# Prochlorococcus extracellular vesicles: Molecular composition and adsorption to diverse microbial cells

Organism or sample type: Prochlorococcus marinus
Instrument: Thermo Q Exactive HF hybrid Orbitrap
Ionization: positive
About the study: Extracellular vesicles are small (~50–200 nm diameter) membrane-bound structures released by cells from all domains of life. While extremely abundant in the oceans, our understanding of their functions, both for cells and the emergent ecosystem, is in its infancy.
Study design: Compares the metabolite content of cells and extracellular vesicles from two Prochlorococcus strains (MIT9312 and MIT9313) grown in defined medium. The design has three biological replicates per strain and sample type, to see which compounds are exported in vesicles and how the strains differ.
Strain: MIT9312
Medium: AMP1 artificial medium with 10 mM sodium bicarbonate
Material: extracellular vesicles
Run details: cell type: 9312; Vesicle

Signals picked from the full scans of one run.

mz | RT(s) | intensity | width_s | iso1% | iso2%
222.012 | 825 | 4.0e4 | 26 | - | -
141.085 | 825 | 3.9e4 | 33 | - | -
336.894 | 827 | 4.7e5 | 115 | - | -
360.937 | 827 | 6.4e4 | 137 | - | -
262.907 | 828 | 1.0e5 | 67 | - | -
599.800 | 828 | 8.4e4 | 62 | - | -
754.728 | 828 | 6.4e4 | 65 | - | -
382.865 | 828 | 4.0e4 | 16 | - | -
558.788 | 829 | 7.9e4 | 69 | - | -
112.062 | 829 | 4.3e4 | 21 | - | -
634.783 | 831 | 1.7e5 | 117 | 23 | -
471.889 | 831 | 7.8e4 | 54 | - | -
142.119 | 831 | 6.3e4 | 27 | - | -
537.166 | 831 | 5.7e4 | 282 | - | -
317.965 | 831 | 5.4e4 | 183 | - | -
394.353 | 831 | 4.7e4 | 28 | - | -
621.784 | 831 | 3.8e4 | 27 | - | -
275.934 | 832 | 2.3e5 | 214 | - | -
91.055 | 832 | 9.5e4 | 151 | - | -
317.908 | 832 | 8.4e4 | 117 | - | -
457.841 | 832 | 6.7e4 | 84 | - | -
806.792 | 832 | 5.7e4 | 146 | - | -
113.046 | 832 | 4.5e4 | 45 | - | -
519.836 | 832 | 4.2e4 | 19 | - | -
513.863 | 836 | 6.4e4 | 43 | - | -
531.864 | 836 | 5.9e4 | 58 | - | -
418.886 | 836 | 5.3e4 | 116 | - | -
686.845 | 836 | 3.8e4 | 31 | - | -
102.075 | 836 | 3.8e4 | 27 | - | -
196.961 | 837 | 4.7e5 | 79 | - | -
260.958 | 837 | 1.1e5 | 151 | - | -
478.822 | 837 | 4.3e4 | 32 | - | -
244.191 | 837 | 3.8e4 | 37 | - | -
98.985 | 838 | 5.4e5 | 93 | - | -
507.918 | 838 | 1.5e5 | 75 | - | -
375.944 | 838 | 1.1e5 | 126 | - | -
162.103 | 838 | 4.0e4 | 67 | - | -
512.861 | 838 | 4.7e5 | 124 | - | -
528.839 | 838 | 2.3e5 | 163 | - | -
610.837 | 838 | 2.3e5 | 126 | 16 | -
